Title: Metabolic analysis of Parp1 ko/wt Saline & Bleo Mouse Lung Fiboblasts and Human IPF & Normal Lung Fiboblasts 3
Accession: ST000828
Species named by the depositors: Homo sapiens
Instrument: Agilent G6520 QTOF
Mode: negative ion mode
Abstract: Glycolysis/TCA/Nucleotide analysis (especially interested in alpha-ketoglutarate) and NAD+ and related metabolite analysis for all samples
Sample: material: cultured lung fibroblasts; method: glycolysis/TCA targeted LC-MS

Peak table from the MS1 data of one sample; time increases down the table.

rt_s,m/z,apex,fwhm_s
1864,211.063,6.9e2,13
1864,225.078,6.2e2,31
1865,174.952,7.0e2,10
1865,984.976,4.7e2,9
1866,357.931,6.5e2,102
1867,293.180,1.0e3,6
1867,1034.989,8.2e2,111
1867,796.020,7.2e2,73
1867,180.999,5.7e2,9
1867,808.139,4.5e2,8
1868,897.020,8.0e2,33
1868,199.169,6.5e2,59
1868,305.247,6.2e2,31
1868,118.966,5.0e2,14
1868,265.144,4.9e2,7
1868,142.020,4.8e2,21
1869,152.931,6.5e2,17
1869,92.927,5.6e2,53
1869,280.977,4.7e2,13
1869,176.990,7.2e2,16
1869,351.221,4.8e2,12
1870,174.956,7.7e2,15
1870,250.976,5.5e2,8
1871,177.040,8.8e2,21
1871,183.005,7.2e2,103
1871,173.956,6.5e2,29
1871,603.960,6.2e2,24
1871,608.100,5.7e2,31
1871,250.039,5.4e2,14
1871,233.924,5.4e2,7
1871,593.974,5.3e2,23
1873,417.076,5.7e2,7
1873,152.936,4.9e2,11
1875,223.021,7.3e2,49
1875,969.002,7.2e2,50
1875,725.506,5.5e2,8
1876,339.031,5.3e2,7
1876,416.087,4.7e2,10
1877,599.092,4.8e2,4
1878,211.066,7.0e2,17
1878,325.186,5.5e2,9
1879,209.934,9.3e2,33
1879,299.000,7.3e2,15
1880,449.098,6.5e2,10
1880,249.162,5.4e2,12
1881,116.072,4.8e2,10
1882,233.922,5.3e2,19
1883,113.020,5.3e2,18
1884,136.891,8.4e2,40
1884,174.989,7.6e2,15
1884,249.974,6.3e2,14
1884,272.881,5.6e2,38
1884,380.985,4.6e2,14
1885,176.988,9.0e2,21
1885,209.068,7.7e2,29
1885,715.977,6.6e2,21
1885,347.009,6.5e2,37
1885,305.015,5.8e2,18
1885,242.177,5.1e2,7
1885,1010.019,5.1e2,55
1885,259.921,5.0e2,48
1887,262.061,6.0e2,21
1887,1036.063,4.6e2,11
1887,250.038,4.5e2,10
1888,136.937,7.6e2,13
1888,171.099,5.2e2,8
1889,287.908,4.9e2,27
1890,808.641,5.4e2,13
1891,336.894,7.1e2,9
1891,177.036,6.9e2,10
1891,325.014,6.2e2,20
1892,121.033,1.0e3,11
1892,757.979,6.2e2,65
1892,152.929,5.4e2,10
1892,1006.968,4.7e2,41
1893,279.229,4.8e2,7
1894,345.087,6.0e2,10
1895,171.100,5.1e2,11
1896,265.148,6.4e2,41
1896,423.089,6.4e2,32
1897,274.051,8.3e2,49
1897,174.987,6.9e2,7
1897,884.002,6.2e2,59
1897,257.922,5.7e2,27
1898,174.954,8.5e2,37
1898,151.052,7.0e2,13
1898,332.916,6.2e2,9
1898,325.181,5.7e2,25
1899,293.177,1.0e3,84
1899,286.103,6.3e2,70
1899,608.103,4.9e2,25
1900,265.143,6.1e2,14
1901,417.074,8.5e2,31
1901,357.927,6.8e2,11
1901,279.230,6.2e2,7
1902,209.072,6.5e2,9
1902,213.187,5.5e2,7
1903,177.037,6.9e2,6
1903,233.925,6.2e2,9
1903,725.523,6.2e2,13
1903,305.244,6.2e2,9
1903,593.976,5.3e2,9
1904,271.157,6.6e2,14
1906,709.939,6.8e2,64
1907,968.997,7.4e2,92
1907,345.090,5.4e2,6
1908,280.979,5.6e2,5
1908,279.233,5.1e2,7
1908,250.040,5.0e2,34
1909,325.186,5.6e2,15
1909,314.906,5.4e2,36
1910,136.890,6.5e2,11
1910,388.816,4.7e2,29
1911,136.934,8.4e2,47
1912,417.077,7.6e2,6
1912,357.932,6.9e2,11
1912,195.029,5.9e2,9
1912,481.962,5.5e2,32
1912,469.941,5.3e2,16
1912,1005.009,4.7e2,27
1913,978.975,9.3e2,109
1914,225.077,7.1e2,12
1914,152.931,5.2e2,12
1915,176.990,9.1e2,14
1916,173.959,8.3e2,13
1916,177.042,7.5e2,20
1917,299.002,9.8e2,49
1917,271.151,6.9e2,15
1917,242.176,6.5e2,8
1917,347.007,5.9e2,9
1918,223.019,6.7e2,10
1918,1080.004,5.9e2,34
1918,593.973,5.5e2,24
1918,985.011,5.2e2,10
1919,339.030,4.8e2,5
1920,279.230,6.8e2,6
1920,151.049,6.6e2,10
1920,960.992,5.6e2,8
1920,257.924,5.3e2,27
1921,417.070,8.0e2,18
1921,225.082,5.1e2,10
1922,234.922,5.8e2,26
1922,303.233,5.5e2,33
1923,274.050,9.9e2,39
1923,1007.996,9.6e2,23
1923,173.956,6.9e2,31
1923,195.905,4.6e2,10
1924,897.020,9.5e2,6
1924,715.973,7.9e2,52
1924,249.973,7.1e2,13
1924,262.064,5.1e2,9
1924,867.006,5.1e2,10
1925,316.061,4.9e2,18
1925,882.995,4.6e2,18
1926,150.935,6.5e2,56
1927,259.918,6.8e2,22
1927,345.013,5.7e2,4
1927,242.175,5.1e2,10
1927,257.240,4.7e2,15
1927,989.020,4.6e2,16
1927,311.910,4.5e2,18
1928,176.988,8.1e2,22
1928,183.003,5.6e2,22
1929,332.913,8.4e2,19
1929,136.890,6.2e2,21
1930,357.929,7.8e2,28
1930,1176.226,7.3e2,9
1930,725.514,5.5e2,13
1931,136.937,6.4e2,12
1933,286.913,1.1e3,9
1933,305.019,8.7e2,51
1934,884.006,7.1e2,48
1934,223.022,6.4e2,43
1934,279.231,6.3e2,42
1936,176.987,8.3e2,15
1936,199.172,7.0e2,11
1936,177.040,6.9e2,12
1937,249.977,6.9e2,7
1937,262.063,5.0e2,5
1938,130.089,5.3e2,4
1939,336.897,8.3e2,88
1939,305.248,5.6e2,25
1939,183.005,5.4e2,26
1939,316.066,4.8e2,7
1940,757.982,5.4e2,32
1940,449.096,5.4e2,50
1941,481.966,5.1e2,18
1942,298.995,7.1e2,11
1942,129.092,6.4e2,11
1942,271.158,5.6e2,20
1943,994.029,6.2e2,89
1943,1006.976,5.3e2,13
1943,352.850,4.7e2,7
1944,209.935,7.7e2,28
1944,113.021,5.7e2,8
1944,314.901,4.7e2,9
1945,347.008,6.7e2,24
1945,608.102,6.4e2,31
1945,388.817,4.6e2,13
1946,225.080,7.5e2,5
1946,724.483,5.0e2,8
1946,234.004,4.6e2,20
1947,199.168,8.5e2,25
1948,136.890,7.0e2,10
1948,593.975,5.7e2,29
1948,1036.061,4.6e2,34
1949,136.892,7.9e2,16
1949,234.923,6.6e2,8
1949,265.147,5.2e2,20
1949,225.076,4.9e2,6
1949,272.883,4.5e2,11
1950,780.022,8.8e2,10
1950,999.015,7.8e2,79
1950,249.974,6.2e2,26
1950,357.932,5.7e2,8
1950,365.029,5.0e2,13
1951,174.957,7.6e2,28
1951,152.932,7.1e2,29
1951,725.512,5.9e2,13
1952,151.050,7.0e2,10
1952,113.023,4.7e2,6
1954,129.091,7.8e2,37
1954,417.073,7.1e2,35
1954,271.161,5.0e2,7
1955,269.247,7.1e2,43
1955,130.088,6.9e2,8
1955,828.990,6.6e2,26
1955,274.054,6.6e2,6
1955,142.019,5.8e2,15
1955,867.002,5.2e2,37
1955,340.993,4.9e2,12
1956,130.086,6.8e2,27
1957,250.038,5.3e2,32
1958,271.156,7.4e2,16
1958,288.908,7.4e2,21
1958,271.084,7.3e2,85
1958,92.927,5.7e2,16
1959,305.018,9.7e2,26
1959,265.149,4.9e2,15
1959,234.925,4.6e2,5
1960,1007.996,9.4e2,56
1960,174.954,7.1e2,27
1960,269.244,6.1e2,10
1960,757.975,5.7e2,50
1960,437.102,5.7e2,8
1961,176.987,8.9e2,5
1961,858.977,5.1e2,62
1961,449.097,4.5e2,13
1963,481.966,6.6e2,10
1963,305.244,6.2e2,24
1963,380.987,5.0e2,19
1963,116.072,4.5e2,33
1964,274.051,8.6e2,29
1964,1034.990,7.9e2,73
1964,150.933,7.1e2,12
1965,336.902,8.7e2,7
1965,262.062,6.1e2,8
1965,234.919,4.7e2,12
1966,299.001,8.0e2,10
1966,183.002,5.1e2,8
1967,357.930,7.2e2,45
1967,151.046,7.2e2,8
1967,314.909,5.2e2,7
1967,724.487,5.1e2,21
1968,242.177,4.5e2,11
1969,288.909,7.4e2,8
1969,257.925,7.0e2,41
1969,211.066,6.3e2,10
1969,984.991,4.5e2,10
1970,339.027,5.5e2,13
1971,345.089,4.7e2,37
1972,235.177,9.1e2,10
1972,173.957,7.3e2,15
1972,325.012,6.5e2,11
1972,171.101,5.7e2,7
1972,724.984,4.6e2,7
1972,481.959,4.6e2,17
1973,469.943,5.0e2,51
1973,1010.021,4.6e2,32
1974,417.069,5.7e2,5
1975,136.889,9.8e2,19
1975,305.023,6.7e2,8
1975,303.230,6.5e2,17
1975,195.034,5.0e2,29
1975,249.971,4.9e2,12
1976,199.172,5.7e2,11
1977,707.994,5.5e2,21
1977,796.010,5.0e2,8
1977,190.013,4.5e2,8
1978,332.916,7.7e2,53
1978,293.176,6.7e2,21
1978,146.022,5.5e2,12
1978,828.980,5.2e2,14
1978,211.062,5.0e2,8
1979,176.987,8.0e2,19
1979,183.002,6.7e2,8
1979,234.922,6.1e2,5
1980,209.069,6.3e2,21
1980,250.042,6.2e2,15
1980,225.079,5.0e2,23
1981,345.084,6.4e2,8
1981,305.015,5.9e2,17
1982,325.183,4.5e2,12
1983,187.096,4.6e2,10
1984,176.985,8.9e2,8
1984,314.904,6.4e2,10
1985,269.245,7.4e2,16
1985,347.009,6.3e2,30
1986,174.990,1.0e3,14
1986,1031.021,8.7e2,6
1986,325.015,7.9e2,12
1986,183.005,5.5e2,4
1986,387.011,4.7e2,17
1988,293.181,6.5e2,18
1988,298.998,6.1e2,7
1988,199.168,5.6e2,32
1988,882.025,4.6e2,18
1989,305.246,5.5e2,27
1991,325.020,6.5e2,6
1991,233.926,5.5e2,13
1992,314.907,7.5e2,7
1992,417.073,7.1e2,20
1992,274.054,6.6e2,16
1993,129.092,6.9e2,6
1993,197.808,5.7e2,7
1993,234.923,5.3e2,17
1995,199.171,7.6e2,9
1995,293.175,7.4e2,10
1995,136.937,6.3e2,9
1995,151.055,5.2e2,7
1995,593.975,5.1e2,27
1996,288.909,7.5e2,12
1996,345.086,5.1e2,8
1996,985.004,4.6e2,7
1996,387.018,4.6e2,20
1997,274.049,7.8e2,12
1997,209.932,7.1e2,38
1997,257.923,6.1e2,17
1997,265.147,5.5e2,22
1997,725.516,5.1e2,33
1998,121.033,9.7e2,47
1998,130.087,7.8e2,41
1998,299.001,6.1e2,9
1998,152.932,5.1e2,18
1998,223.024,4.7e2,13
1999,279.232,6.4e2,50
1999,171.100,5.7e2,21
1999,130.994,5.5e2,7
1999,259.921,4.7e2,9
1999,314.902,4.7e2,6
2000,269.248,6.8e2,12
2001,339.034,5.2e2,24
2002,257.925,5.7e2,19
2002,262.059,5.7e2,5
2004,1080.008,5.8e2,96
2004,138.019,5.5e2,18
2004,92.927,5.3e2,66
2005,417.075,6.5e2,6
2005,884.006,6.1e2,75
2005,249.976,5.7e2,9
2006,603.958,8.3e2,51
2006,129.091,7.0e2,26
2006,223.019,6.8e2,30
2006,195.028,6.0e2,11
2006,332.913,6.0e2,16
2006,347.008,5.9e2,12
2006,286.103,5.8e2,7
2006,325.022,5.8e2,11
2006,345.092,5.1e2,9
2008,209.936,7.1e2,5
2009,709.932,4.7e2,13
2009,286.101,4.7e2,15
2010,130.085,7.5e2,7
2011,968.991,6.8e2,16
2011,152.935,4.5e2,12
2012,271.082,6.9e2,12
2012,866.999,5.8e2,23
2012,994.022,5.2e2,29
2012,116.072,4.7e2,6
2013,173.957,7.9e2,22
2013,199.167,6.8e2,14
2013,234.924,6.0e2,10
2014,142.020,4.7e2,6
2015,223.023,8.1e2,10
2015,262.063,6.7e2,13
2015,152.932,5.5e2,13
2016,235.182,9.9e2,13
2016,388.821,4.6e2,7
2018,293.179,8.1e2,12
2019,1062.011,1.0e3,10
2019,174.955,6.9e2,4
2019,325.015,6.0e2,12
2019,449.096,4.7e2,47
2020,828.984,6.4e2,18
2020,183.006,5.9e2,13
2020,388.814,4.6e2,9
2021,757.980,6.7e2,19
2021,882.024,6.1e2,24
2021,345.011,6.0e2,9
2021,233.924,5.2e2,7
